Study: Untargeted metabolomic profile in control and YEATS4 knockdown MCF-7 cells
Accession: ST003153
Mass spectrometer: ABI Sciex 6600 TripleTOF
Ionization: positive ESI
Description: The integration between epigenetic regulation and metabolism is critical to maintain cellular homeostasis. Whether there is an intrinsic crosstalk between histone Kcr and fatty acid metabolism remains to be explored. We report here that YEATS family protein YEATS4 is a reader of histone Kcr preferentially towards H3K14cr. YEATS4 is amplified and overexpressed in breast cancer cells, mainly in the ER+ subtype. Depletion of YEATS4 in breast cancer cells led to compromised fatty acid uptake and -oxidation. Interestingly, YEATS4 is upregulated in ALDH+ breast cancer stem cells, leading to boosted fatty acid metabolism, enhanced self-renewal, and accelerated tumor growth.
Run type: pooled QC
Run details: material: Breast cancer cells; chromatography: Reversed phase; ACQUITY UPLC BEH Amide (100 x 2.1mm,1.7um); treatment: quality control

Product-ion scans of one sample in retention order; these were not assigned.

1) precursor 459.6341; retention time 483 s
74.012|12.5 / 76.040|37.4 / 81.050|12.5 / 84.047|100.0 / 100.080|24.9 / 130.049|78.3 /
136.043|12.5 / 145.069|12.5 / 153.076|12.5 / 155.083|12.5 / 162.039|12.5 / 169.114|12.5 /
177.038|49.9 / 179.056|49.9 / 180.049|12.5 / 185.021|12.5 / 189.040|24.9 / 199.083|24.9 /
229.043|24.9 / 231.053|74.5 / 232.059|24.9 / 233.074|24.9 / 245.064|24.9 / 257.084|24.9 /
265.047|24.9 / 306.085|24.9 / 375.237|84.6 / 409.111|37.4

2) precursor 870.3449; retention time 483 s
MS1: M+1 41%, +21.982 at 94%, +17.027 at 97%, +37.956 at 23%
72.081|19.6 / 80.058|9.8 / 84.043|9.8 / 86.100|19.6 / 116.894|9.8 / 168.073|9.8 /
184.080|19.6 / 185.075|9.8 / 186.086|19.6 / 204.099|49.0 / 222.110|100.0 / 264.946|9.8 /
286.117|9.8 / 300.132|9.8 / 306.095|19.6 / 313.142|9.8 / 325.120|9.8 / 366.156|39.2 /
384.162|86.2 / 399.132|9.8 / 428.043|9.8 / 429.458|9.8 / 516.287|19.6 / 528.224|19.6 /
546.244|19.6 / 690.281|39.2 / 708.290|49.0 / 852.346|29.4

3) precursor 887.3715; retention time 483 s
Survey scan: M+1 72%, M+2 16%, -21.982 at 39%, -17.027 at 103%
68.012|24.2 / 163.069|12.1 / 172.077|12.1 / 184.078|12.1 / 204.093|48.4 / 205.090|12.1 /
222.099|100.0 / 236.155|12.1 / 256.780|12.1 / 256.924|12.1 / 271.884|12.1 / 325.135|12.1 /
357.163|12.1 / 366.156|24.2 / 373.182|12.1 / 384.181|48.4 / 389.824|12.1 / 401.669|12.1 /
457.174|12.1 / 478.303|12.1 / 500.488|12.1 / 528.218|24.2 / 546.218|36.3 / 625.154|24.2 /
690.269|24.2 / 708.275|60.5 / 852.358|48.4 / 870.346|60.3

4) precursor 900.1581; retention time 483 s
86.095|8.1 / 204.095|8.1 / 222.099|4.0 / 227.082|4.0 / 324.943|4.0 / 325.120|4.0 /
331.174|4.0 / 337.903|4.0 / 384.156|4.0 / 397.186|4.0 / 414.146|4.0 / 507.232|4.0 /
513.802|4.0 / 529.259|4.0 / 535.397|4.0 / 536.845|4.0 / 542.094|4.0 / 546.241|8.1 /
572.242|4.0 / 575.086|4.0 / 593.015|4.0 / 611.831|4.0 / 621.120|4.0 / 870.337|8.1 /
887.222|8.1 / 887.499|12.1 / 897.356|8.1 / 900.167|100.0

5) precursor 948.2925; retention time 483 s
301.163|79.0 / 302.144|25.8 / 316.116|25.6 / 387.173|23.5 / 943.749|45.1 / 944.000|100.0 /
944.246|61.7 / 945.300|29.6 / 945.563|23.3

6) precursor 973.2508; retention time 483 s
944.242|2.8 / 948.002|6.9 / 948.253|100.0 / 948.509|67.9 / 948.751|49.4 / 949.011|6.0

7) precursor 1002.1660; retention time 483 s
184.082|40.0 / 218.271|40.0 / 245.077|40.0 / 262.122|20.0 / 288.953|20.0 / 505.209|40.0 /
545.764|80.0 / 900.955|100.0 / 901.445|60.0 / 901.964|40.0 / 916.916|40.0 / 948.240|40.0 /
948.504|100.0 / 948.755|80.0 / 954.261|40.0 / 954.608|40.0 / 958.468|40.0 / 958.977|60.0 /
959.495|40.0 / 965.936|40.0 / 973.003|40.0 / 973.253|40.0 / 973.494|60.0 / 973.748|40.0 /
980.082|40.0 / 988.641|40.0 / 998.968|40.0 / 1002.164|80.0

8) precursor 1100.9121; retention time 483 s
182.812|33.3 / 184.082|33.3 / 193.812|66.6 / 206.798|33.3 / 207.757|33.3 / 290.000|33.3 /
348.090|33.3 / 355.214|33.3 / 360.024|33.3 / 360.437|33.3 / 418.847|66.6 / 451.098|33.3 /
467.780|33.3 / 483.021|33.3 / 545.758|66.6 / 595.677|33.3 / 680.461|33.3 / 685.408|33.3 /
709.165|33.3 / 755.783|33.3 / 771.730|33.3 / 773.910|33.3 / 940.553|66.6 / 980.078|66.6 /
1002.155|66.6 / 1002.364|66.6 / 1031.296|66.6 / 1100.916|100.0

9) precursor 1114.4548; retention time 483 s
184.082|66.7 / 258.205|33.3 / 301.377|33.3 / 311.808|33.3 / 325.353|33.3 / 339.118|33.3 /
340.795|66.7 / 508.062|66.7 / 526.472|66.7 / 562.494|33.3 / 575.248|33.3 / 578.377|33.3 /
587.259|66.7 / 605.389|66.7 / 613.184|33.3 / 626.923|33.3 / 638.496|33.3 / 640.127|33.3 /
678.882|66.7 / 719.981|66.7 / 749.318|66.7 / 753.718|66.7 / 911.367|100.0 / 930.567|66.7 /
1019.505|66.7 / 1025.063|66.7 / 1037.809|66.7 / 1101.307|66.7

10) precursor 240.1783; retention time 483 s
45.038|100.0 / 58.070|100.0 / 84.083|100.0 / 89.065|50.0 / 97.005|50.0 / 100.022|50.0 /
109.060|50.0 / 112.042|50.0 / 153.917|42.8 / 154.053|42.8 / 157.943|42.8 / 159.061|42.8 /
160.144|42.8 / 160.990|42.8 / 162.135|42.8 / 164.027|42.8 / 164.158|50.0 / 166.096|42.8 /
167.960|42.8 / 168.888|42.8 / 170.885|42.8 / 172.131|42.8 / 173.168|42.8 / 176.855|42.8 /
178.125|42.8 / 179.894|42.8 / 185.969|50.0 / 186.955|50.0

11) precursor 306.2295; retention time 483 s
58.072|7.7 / 76.040|7.7 / 84.050|7.7 / 86.097|23.1 / 92.013|7.7 / 94.863|7.7 /
124.996|7.7 / 128.109|7.7 / 130.055|23.1 / 131.047|15.4 / 131.952|7.7 / 146.986|7.7 /
158.031|7.7 / 167.850|7.7 / 177.033|7.7 / 184.078|100.0 / 185.082|15.4 / 186.024|23.1 /
195.802|7.7 / 205.916|6.6 / 206.950|6.6 / 207.998|6.6 / 208.854|6.6 / 211.015|7.7 /
215.116|7.7 / 233.025|7.7 / 243.049|7.7 / 244.099|7.7

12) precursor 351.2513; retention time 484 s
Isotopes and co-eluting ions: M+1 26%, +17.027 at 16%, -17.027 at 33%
91.004|50.0 / 107.134|100.0 / 123.055|50.0 / 132.102|50.0 / 134.073|50.0 / 152.071|50.0 /
170.015|50.0 / 177.038|50.0 / 181.059|50.0 / 204.075|50.0 / 210.073|50.0 / 219.079|42.8 /
221.147|42.8 / 221.796|42.8 / 223.095|42.8 / 224.194|50.0 / 228.019|42.8 / 231.051|42.8 /
240.180|50.0 / 241.035|50.0 / 241.886|42.8 / 255.776|50.0 / 293.014|50.0 / 306.203|50.0 /
315.158|50.0 / 328.224|50.0 / 333.172|50.0 / 336.943|50.0

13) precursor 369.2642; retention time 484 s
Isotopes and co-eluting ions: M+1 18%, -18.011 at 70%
58.070|13.4 / 84.081|26.8 / 86.099|26.8 / 87.105|13.4 / 97.032|13.4 / 103.056|13.4 /
104.107|26.8 / 106.112|13.4 / 114.089|13.4 / 116.114|13.4 / 120.990|13.4 / 125.001|13.4 /
170.030|13.4 / 175.106|13.4 / 179.128|13.4 / 184.072|76.4 / 185.088|40.3 / 186.087|40.3 /
200.093|13.4 / 218.129|13.4 / 271.126|13.4 / 282.745|13.4 / 317.855|13.4 / 337.983|13.4 /
351.107|13.4 / 351.262|13.4 / 365.893|13.4 / 369.264|100.0

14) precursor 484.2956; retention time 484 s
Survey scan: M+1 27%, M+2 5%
84.082|2.1 / 351.249|3.9 / 369.269|0.9 / 484.297|100.0

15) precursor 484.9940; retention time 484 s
58.064|29.5 / 84.081|53.6 / 85.086|22.1 / 97.030|54.1 / 122.078|14.8 / 126.097|14.8 /
128.112|22.1 / 227.072|14.8 / 240.172|14.8 / 258.923|22.1 / 351.254|97.0 / 352.259|100.0 /
355.081|14.8 / 368.187|14.8 / 369.269|36.9 / 370.269|36.9 / 467.293|14.8 / 482.789|14.8

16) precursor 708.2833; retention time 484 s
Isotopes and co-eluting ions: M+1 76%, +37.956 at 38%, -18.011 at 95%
86.100|10.2 / 138.050|5.1 / 157.895|5.1 / 159.083|5.1 / 163.065|5.1 / 165.069|5.1 /
171.153|5.1 / 184.091|10.2 / 187.097|5.1 / 189.081|5.1 / 191.170|5.1 / 202.092|10.2 /
204.097|15.3 / 206.055|5.1 / 222.114|5.1 / 240.143|5.1 / 325.934|5.1 / 327.364|5.1 /
344.797|5.1 / 351.252|5.1 / 352.264|5.1 / 355.163|5.1 / 384.167|10.2 / 484.282|10.2 /
485.306|100.0 / 528.234|10.2 / 663.481|20.3 / 708.290|10.2

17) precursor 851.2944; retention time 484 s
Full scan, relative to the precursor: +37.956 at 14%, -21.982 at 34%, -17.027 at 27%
75.067|7.6 / 86.094|15.1 / 120.075|7.6 / 139.134|15.1 / 165.042|7.6 / 204.103|7.6 /
228.043|7.6 / 306.046|7.6 / 353.174|7.6 / 358.178|7.6 / 367.149|7.6 / 413.423|7.6 /
415.853|7.6 / 446.896|7.6 / 520.161|7.6 / 576.273|7.6 / 588.452|7.6 / 595.420|7.6 /
625.383|7.6 / 643.160|7.6 / 644.930|7.6 / 708.350|7.6 / 726.410|7.6 / 729.071|7.6 /
748.022|7.6 / 767.890|7.6 / 832.478|7.6 / 851.296|100.0

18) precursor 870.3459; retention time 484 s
134.037|15.9 / 163.069|31.8 / 168.069|15.9 / 185.086|31.8 / 197.018|15.9 / 204.091|79.5 /
222.099|100.0 / 254.127|15.9 / 300.020|15.9 / 325.115|31.8 / 330.093|15.9 / 366.143|63.6 /
382.230|15.9 / 384.164|63.6 / 386.183|15.9 / 410.283|15.9 / 474.233|31.8 / 516.271|31.8 /
528.221|31.8 / 546.221|79.5 / 553.630|15.9 / 690.292|31.8 / 708.271|63.6 / 731.046|31.8 /
851.317|31.8 / 852.342|47.7 / 865.952|47.7 / 870.354|47.7

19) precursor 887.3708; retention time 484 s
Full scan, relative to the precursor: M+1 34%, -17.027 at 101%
138.058|11.3 / 148.094|11.3 / 168.065|11.3 / 184.084|11.3 / 204.095|56.6 / 217.118|11.3 /
222.101|95.4 / 224.830|11.3 / 243.123|11.3 / 244.101|11.3 / 280.702|11.3 / 283.009|11.3 /
314.818|11.3 / 325.133|22.6 / 329.235|11.3 / 366.156|11.3 / 384.164|100.0 / 428.829|11.3 /
440.664|11.3 / 460.034|11.3 / 528.205|11.3 / 546.227|62.0 / 554.202|11.3 / 690.281|34.0 /
708.275|83.3 / 842.695|22.6 / 852.342|70.6 / 870.358|91.9

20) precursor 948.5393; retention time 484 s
86.097|27.1 / 133.065|27.1 / 222.099|27.1 / 227.076|27.1 / 301.163|100.0 / 302.151|54.2 /
316.136|40.6 / 387.176|40.6 / 388.177|27.1 / 402.452|27.1 / 546.224|27.1 / 560.223|27.1 /
686.398|27.1 / 701.354|27.1 / 708.286|27.1 / 852.317|27.1 / 869.968|27.1 / 870.346|27.1 /
915.236|40.6 / 915.495|40.6 / 916.005|27.1 / 944.008|54.2 / 944.250|67.8 / 944.514|40.6 /
945.589|27.1 / 945.840|27.1 / 946.065|27.1

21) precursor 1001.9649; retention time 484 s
148.062|4.2 / 218.036|4.2 / 245.088|2.1 / 545.764|8.3 / 546.267|4.2 / 852.416|4.2 /
884.428|4.2 / 900.943|8.3 / 901.440|8.3 / 901.951|4.2 / 916.920|4.2 / 917.252|4.2 /
944.000|4.2 / 944.522|4.2 / 948.054|4.2 / 948.245|58.9 / 948.509|100.0 / 948.755|72.4 /
949.002|18.8 / 949.249|4.2 / 954.252|6.2 / 958.490|6.2 / 979.823|4.2 / 980.104|6.2 /
980.584|4.2 / 987.934|4.2 / 995.378|4.2 / 1001.964|4.2

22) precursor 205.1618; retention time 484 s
46.067|8.0 / 55.055|31.9 / 56.049|31.9 / 58.065|8.0 / 60.084|39.8 / 67.060|15.9 /
69.046|8.0 / 70.046|8.0 / 71.050|39.8 / 72.044|8.0 / 74.028|15.9 / 76.043|15.9 /
80.045|8.0 / 82.071|65.3 / 83.054|59.6 / 84.082|80.8 / 100.078|100.0 / 104.939|8.0 /
110.066|39.8 / 118.070|8.0 / 122.948|8.0 / 124.105|8.0 / 126.131|8.0 / 128.077|56.0 /
130.132|31.9 / 142.127|15.9 / 143.163|31.9 / 146.086|15.9

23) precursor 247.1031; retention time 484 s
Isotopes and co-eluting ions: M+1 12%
84.047|2.6 / 136.066|100.0 / 148.065|5.3 / 174.087|2.4 / 176.064|2.4

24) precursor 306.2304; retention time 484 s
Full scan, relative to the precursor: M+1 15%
44.974|12.1 / 60.077|12.1 / 74.008|12.1 / 76.045|24.1 / 84.047|24.1 / 85.045|12.1 /
86.099|36.2 / 87.097|12.1 / 88.041|12.1 / 98.053|12.1 / 113.036|24.1 / 116.111|24.1 /
121.052|12.1 / 125.002|24.1 / 128.109|24.1 / 130.057|24.1 / 131.051|36.2 / 136.068|91.7 /
140.022|12.1 / 148.067|36.2 / 148.880|12.1 / 153.029|12.1 / 175.127|12.1 / 177.046|24.1 /
184.082|100.0 / 186.034|36.2 / 243.046|24.1 / 306.232|24.1

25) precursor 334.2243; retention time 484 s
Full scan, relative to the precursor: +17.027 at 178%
58.066|9.6 / 84.086|9.6 / 86.099|9.6 / 98.988|9.6 / 117.073|9.6 / 125.139|9.6 /
128.106|9.6 / 132.023|9.6 / 136.054|9.6 / 136.939|19.1 / 139.924|9.6 / 147.087|28.7 /
153.123|9.6 / 172.046|9.6 / 184.078|9.6 / 184.907|9.6 / 202.982|9.6 / 230.938|9.6 /
243.959|9.6 / 256.980|19.1 / 274.993|9.6 / 286.132|9.6 / 298.741|9.6 / 298.896|9.6 /
306.230|100.0 / 306.867|9.6 / 316.101|9.6 / 334.224|19.1

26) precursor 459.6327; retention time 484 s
41.936|15.6 / 76.044|46.7 / 80.054|15.6 / 84.043|62.2 / 86.098|15.6 / 129.059|15.6 /
130.054|91.8 / 131.056|31.1 / 133.089|15.6 / 137.055|15.6 / 141.000|15.6 / 153.069|31.1 /
162.031|15.6 / 177.038|31.1 / 179.056|100.0 / 181.038|15.6 / 184.078|31.1 / 199.053|15.6 /
200.089|15.6 / 203.144|15.6 / 206.053|15.6 / 210.020|46.7 / 211.021|31.1 / 212.004|15.6 /
231.058|77.8 / 304.074|31.1 / 306.223|31.1 / 409.094|46.7

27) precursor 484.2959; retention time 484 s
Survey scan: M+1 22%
58.066|0.6 / 84.083|1.7 / 351.254|3.5 / 369.264|1.2 / 484.297|100.0

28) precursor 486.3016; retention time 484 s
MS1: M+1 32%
84.083|3.1 / 351.246|3.4 / 484.297|100.0 / 486.303|28.9

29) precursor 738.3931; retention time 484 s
60.042|8.5 / 85.073|8.5 / 169.105|16.9 / 184.082|8.5 / 245.784|8.5 / 249.069|8.5 /
259.204|8.5 / 289.128|8.5 / 316.169|42.3 / 319.147|8.5 / 323.174|8.5 / 347.663|8.5 /
387.198|8.5 / 399.944|16.9 / 416.194|8.5 / 449.446|16.9 / 471.257|8.5 / 478.156|7.2 /
486.306|100.0 / 493.286|8.5 / 514.277|8.5 / 562.017|8.5 / 574.315|8.5 / 593.073|8.5 /
595.358|8.5 / 598.428|8.5 / 624.013|16.9 / 647.384|8.5

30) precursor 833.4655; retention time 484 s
70.066|5.7 / 86.100|5.7 / 136.077|11.4 / 159.102|5.7 / 184.074|5.7 / 221.777|5.7 /
274.092|5.7 / 278.085|5.7 / 316.176|11.4 / 351.194|5.7 / 355.087|5.7 / 356.107|5.7 /
367.163|5.7 / 374.154|5.7 / 389.139|5.7 / 389.421|5.7 / 398.156|5.7 / 417.746|5.7 /
461.916|5.7 / 479.278|5.7 / 511.772|5.7 / 512.281|5.7 / 574.779|5.7 / 631.276|5.7 /
645.347|5.7 / 738.417|11.4 / 738.917|11.4 / 833.459|100.0

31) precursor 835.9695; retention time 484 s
86.099|40.0 / 305.313|20.0 / 308.954|40.0 / 331.276|20.0 / 346.126|20.0 / 383.239|20.0 /
394.220|20.0 / 395.245|20.0 / 410.058|20.0 / 438.248|20.0 / 440.219|20.0 / 452.747|20.0 /
454.939|20.0 / 460.990|20.0 / 485.089|20.0 / 488.217|20.0 / 494.582|20.0 / 512.036|20.0 /
545.764|40.0 / 609.802|40.0 / 659.902|40.0 / 660.155|40.0 / 716.441|40.0 / 783.157|40.0 /
833.122|40.0 / 833.329|40.0 / 833.459|80.0 / 833.804|100.0

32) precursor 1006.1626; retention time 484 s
139.081|66.7 / 334.378|66.7 / 336.920|33.4 / 349.135|33.4 / 361.164|33.4 / 362.404|33.4 /
424.715|33.4 / 571.761|66.7 / 631.968|66.7 / 671.286|66.7 / 716.185|66.7 / 753.536|66.7 /
769.717|100.0 / 803.156|66.7 / 836.619|100.0 / 840.852|100.0 / 900.951|66.7 / 901.440|66.7 /
901.938|66.7 / 916.895|66.7 / 924.374|66.7 / 930.799|66.7 / 954.278|66.7 / 954.621|66.7 /
969.472|66.7 / 1002.573|100.0 / 1002.778|66.7 / 1003.165|66.7

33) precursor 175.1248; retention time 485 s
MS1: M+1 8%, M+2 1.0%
60.057|7.4 / 70.068|100.0 / 71.050|2.0 / 116.074|2.3 / 130.101|2.2

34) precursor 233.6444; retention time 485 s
45.034|2.9 / 55.055|2.9 / 56.049|2.9 / 58.065|2.9 / 60.058|4.8 / 70.067|100.0 /
78.032|2.9 / 80.053|2.9 / 83.046|2.9 / 84.047|4.8 / 111.050|4.8 / 116.071|3.8 /
123.058|59.6 / 130.103|4.8 / 155.072|9.8 / 173.081|3.8

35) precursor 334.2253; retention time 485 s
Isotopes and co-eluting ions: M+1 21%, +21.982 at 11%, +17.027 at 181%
57.064|8.2 / 58.066|8.2 / 84.079|8.2 / 86.103|8.2 / 87.047|8.2 / 101.065|8.2 /
123.061|8.2 / 128.020|8.2 / 147.085|24.5 / 178.930|8.2 / 199.205|8.2 / 214.076|7.0 /
214.792|7.0 / 216.182|7.0 / 217.192|7.0 / 234.929|8.2 / 245.940|7.0 / 248.054|8.2 /
261.176|8.2 / 263.183|8.2 / 274.990|24.5 / 275.968|8.2 / 278.131|8.2 / 281.161|8.2 /
306.234|100.0 / 312.846|8.2 / 316.173|8.2 / 316.893|8.2

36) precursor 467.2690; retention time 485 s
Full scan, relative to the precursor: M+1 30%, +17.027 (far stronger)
43.058|33.3 / 49.994|33.3 / 109.986|33.3 / 120.058|33.3 / 125.002|33.3 / 130.053|66.6 /
132.079|33.3 / 152.059|33.3 / 156.075|33.3 / 164.082|33.3 / 175.123|66.6 / 184.074|100.0 /
200.939|66.6 / 206.067|33.3 / 224.957|33.3 / 238.198|33.3 / 316.976|33.3 / 317.196|33.3 /
344.376|33.3 / 352.221|33.3 / 353.063|28.6 / 356.284|28.6 / 356.828|28.6 / 362.082|28.6 /
400.087|33.3 / 401.139|33.3 / 410.257|33.3 / 443.811|33.3

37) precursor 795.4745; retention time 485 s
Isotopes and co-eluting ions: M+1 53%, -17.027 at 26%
70.064|29.6 / 71.069|9.9 / 86.104|19.7 / 105.923|9.9 / 109.003|9.9 / 129.103|9.9 /
155.988|9.9 / 157.920|9.9 / 164.820|9.9 / 184.082|19.7 / 189.133|9.9 / 220.953|9.9 /
239.758|9.9 / 315.384|9.9 / 320.979|9.9 / 322.209|9.9 / 322.399|9.9 / 327.933|19.7 /
339.242|9.9 / 343.910|9.9 / 403.468|9.9 / 407.239|19.7 / 417.955|9.9 / 467.275|19.7 /
478.220|9.9 / 564.538|19.7 / 601.387|39.4 / 795.467|100.0

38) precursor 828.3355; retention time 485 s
101.073|40.0 / 184.082|20.0 / 192.873|20.0 / 196.909|20.0 / 197.110|20.0 / 209.147|20.0 /
213.086|20.0 / 251.873|20.0 / 257.266|20.0 / 259.104|20.0 / 263.762|20.0 / 265.015|20.0 /
324.170|40.0 / 325.125|100.0 / 344.165|20.0 / 374.165|40.0 / 375.147|20.0 / 411.194|20.0 /
412.183|20.0 / 427.116|20.0 / 440.221|20.0 / 451.142|20.0 / 456.303|20.0 / 461.943|20.0 /
487.177|60.0 / 601.374|40.0 / 746.239|40.0 / 795.459|60.0

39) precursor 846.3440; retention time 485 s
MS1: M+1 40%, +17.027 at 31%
70.067|8.6 / 145.050|8.6 / 159.127|4.3 / 163.063|12.9 / 200.057|4.3 / 230.091|4.3 /
240.132|4.3 / 246.046|4.3 / 261.144|4.3 / 271.089|4.3 / 289.099|8.6 / 293.194|4.3 /
294.085|4.3 / 325.127|100.0 / 408.017|4.3 / 432.430|4.3 / 445.076|4.3 / 451.169|4.3 /
454.500|4.3 / 461.732|4.3 / 471.299|4.3 / 487.174|29.9 / 505.183|4.3 / 511.797|4.3 /
649.247|12.9 / 722.905|8.6 / 805.694|8.6 / 811.309|8.6

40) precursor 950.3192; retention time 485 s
175.127|40.0 / 204.093|40.0 / 211.934|20.0 / 212.762|20.0 / 222.105|40.0 / 281.748|20.0 /
304.932|20.0 / 309.336|20.0 / 325.125|80.0 / 366.143|40.0 / 384.164|100.0 / 405.090|40.0 /
452.092|40.0 / 487.192|40.0 / 507.995|20.0 / 516.155|20.0 / 528.188|20.0 / 532.181|20.0 /
546.204|40.0 / 563.210|20.0 / 677.113|20.0 / 680.192|20.0 / 770.262|40.0 / 816.167|40.0 /
846.492|40.0 / 888.440|40.0 / 932.286|40.0 / 945.995|40.0

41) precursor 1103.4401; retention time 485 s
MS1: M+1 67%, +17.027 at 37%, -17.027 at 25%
179.088|10.7 / 180.090|69.0 / 195.958|5.4 / 200.988|5.4 / 203.828|5.4 / 207.119|5.4 /
258.132|5.4 / 278.279|5.4 / 297.976|5.4 / 306.776|5.4 / 315.007|5.4 / 513.044|5.4 /
516.225|5.4 / 521.007|5.4 / 539.220|5.4 / 545.291|5.4 / 554.208|5.4 / 554.419|5.4 /
558.680|5.4 / 563.957|5.4 / 689.265|10.7 / 733.578|10.7 / 950.270|21.5 / 950.400|16.1 /
950.664|10.7 / 950.994|10.7 / 1051.599|10.7 / 1103.429|100.0

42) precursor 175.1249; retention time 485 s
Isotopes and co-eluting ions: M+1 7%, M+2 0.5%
60.058|8.4 / 70.068|100.0 / 116.076|2.7 / 130.101|3.1

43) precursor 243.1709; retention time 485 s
42.035|2.5 / 43.018|5.5 / 44.050|7.2 / 46.029|3.2 / 56.050|7.9 / 58.066|52.2 /
59.069|7.1 / 67.057|13.9 / 68.058|3.2 / 70.067|20.8 / 74.024|10.7 / 82.067|2.3 /
83.075|2.5 / 84.083|100.0 / 85.086|18.8 / 88.040|22.5 / 89.042|3.6 / 98.079|9.2 /
99.009|4.8 / 116.038|4.8 / 126.100|4.1 / 128.110|18.4 / 129.116|6.7 / 134.049|5.2 /
195.158|9.7 / 196.156|9.6 / 240.176|24.8 / 241.181|25.6

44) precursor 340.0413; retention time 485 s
58.068|2.5 / 60.082|2.5 / 70.032|2.5 / 71.075|4.2 / 84.082|16.4 / 86.098|45.1 /
88.041|2.5 / 98.082|2.5 / 104.110|4.2 / 184.082|4.8 / 195.154|3.4 / 218.927|10.9 /
236.933|10.7 / 240.178|7.1 / 241.179|11.7 / 244.949|2.5 / 262.953|100.0 / 280.958|7.8 /
306.227|4.2 / 307.234|4.2 / 322.025|10.9 / 340.045|5.8

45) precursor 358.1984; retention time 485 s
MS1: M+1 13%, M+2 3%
86.100|5.8 / 98.986|2.8 / 109.030|2.0 / 125.002|6.0 / 127.042|5.2 / 175.121|9.1 /
184.080|100.0

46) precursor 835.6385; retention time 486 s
70.070|30.7 / 84.046|38.3 / 86.096|100.0 / 87.102|15.3 / 88.016|15.3 / 101.073|23.0 /
102.059|15.3 / 114.057|15.3 / 120.085|23.0 / 171.114|15.3 / 175.123|15.3 / 184.080|51.1 /
187.080|30.7 / 215.136|15.3 / 300.136|23.0 / 346.139|15.3 / 389.227|15.3 / 413.220|15.3 /
512.264|15.3 / 514.264|15.3 / 545.780|15.3 / 574.351|15.3 / 583.311|15.3 / 630.643|15.3 /
630.898|15.3 / 659.656|15.3 / 687.926|23.0 / 802.721|23.0

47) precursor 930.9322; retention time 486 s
70.069|32.6 / 86.099|65.1 / 87.097|32.6 / 101.072|48.8 / 102.056|65.1 / 114.060|32.6 /
148.067|81.4 / 159.084|32.6 / 171.086|32.6 / 187.074|100.0 / 215.138|32.6 / 226.124|32.6 /
258.116|32.6 / 288.091|32.6 / 300.129|81.4 / 301.138|32.6 / 347.165|32.6 / 367.187|48.8 /
375.215|32.6 / 413.223|48.8 / 414.232|32.6 / 514.270|97.7 / 515.271|32.6 / 521.219|32.6 /
722.373|65.1 / 722.883|81.4 / 733.364|65.1 / 930.926|48.8

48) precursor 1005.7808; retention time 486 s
235.138|100.0 / 235.999|50.0 / 284.195|50.0 / 300.134|100.0 / 317.134|50.0 / 514.264|100.0 /
545.790|50.0 / 546.233|50.0 / 552.162|50.0 / 594.240|50.0 / 664.161|100.0 / 707.844|50.0 /
708.700|50.0 / 733.403|50.0 / 734.130|50.0 / 738.676|50.0 / 745.893|50.0 / 757.402|50.0 /
766.328|50.0 / 900.946|100.0 / 915.851|50.0 / 916.000|50.0 / 917.617|50.0 / 998.749|100.0 /
1002.158|100.0 / 1002.376|100.0 / 1004.184|100.0 / 1005.792|100.0

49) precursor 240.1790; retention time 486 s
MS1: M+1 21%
58.070|50.0 / 62.034|25.0 / 73.028|25.0 / 81.922|25.0 / 123.121|25.0 / 136.071|25.0 /
138.970|50.0 / 150.099|25.0 / 165.065|21.4 / 165.897|21.4 / 187.130|25.0 / 195.123|25.0 /
201.796|25.0 / 204.983|25.0 / 205.098|25.0 / 215.928|25.0 / 223.761|50.0 / 223.963|50.0 /
224.211|25.0 / 224.769|50.0 / 225.058|25.0 / 225.872|25.0 / 226.143|25.0 / 226.805|25.0 /
227.194|25.0 / 227.792|25.0 / 228.255|25.0 / 240.180|100.0

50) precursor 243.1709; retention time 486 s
43.019|2.7 / 44.051|4.5 / 56.050|4.8 / 58.066|63.1 / 59.070|9.0 / 67.057|12.7 /
68.058|4.4 / 70.030|8.8 / 74.026|11.8 / 82.067|2.3 / 84.082|100.0 / 85.086|19.3 /
88.041|27.5 / 89.045|6.1 / 98.082|10.4 / 99.011|2.8 / 116.037|7.6 / 126.092|4.4 /
128.110|17.2 / 129.110|5.9 / 134.046|4.0 / 154.116|3.8 / 195.156|12.9 / 196.160|6.6 /
222.168|2.9 / 223.167|2.3 / 240.180|26.9 / 241.181|28.3

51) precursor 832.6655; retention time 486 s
58.065|39.5 / 70.066|49.4 / 84.082|100.0 / 85.086|29.6 / 86.098|59.3 / 88.043|29.6 /
98.084|19.8 / 99.007|19.8 / 101.074|19.8 / 102.055|68.7 / 113.073|19.8 / 120.089|19.8 /
126.095|19.8 / 128.117|19.8 / 148.062|29.6 / 159.081|19.8 / 187.086|19.8 / 195.160|19.8 /
196.127|19.8 / 200.113|19.8 / 240.180|39.5 / 241.179|39.5 / 258.123|19.8 / 259.104|19.8 /
300.134|29.6 / 301.133|19.8 / 306.215|19.8 / 307.227|39.5
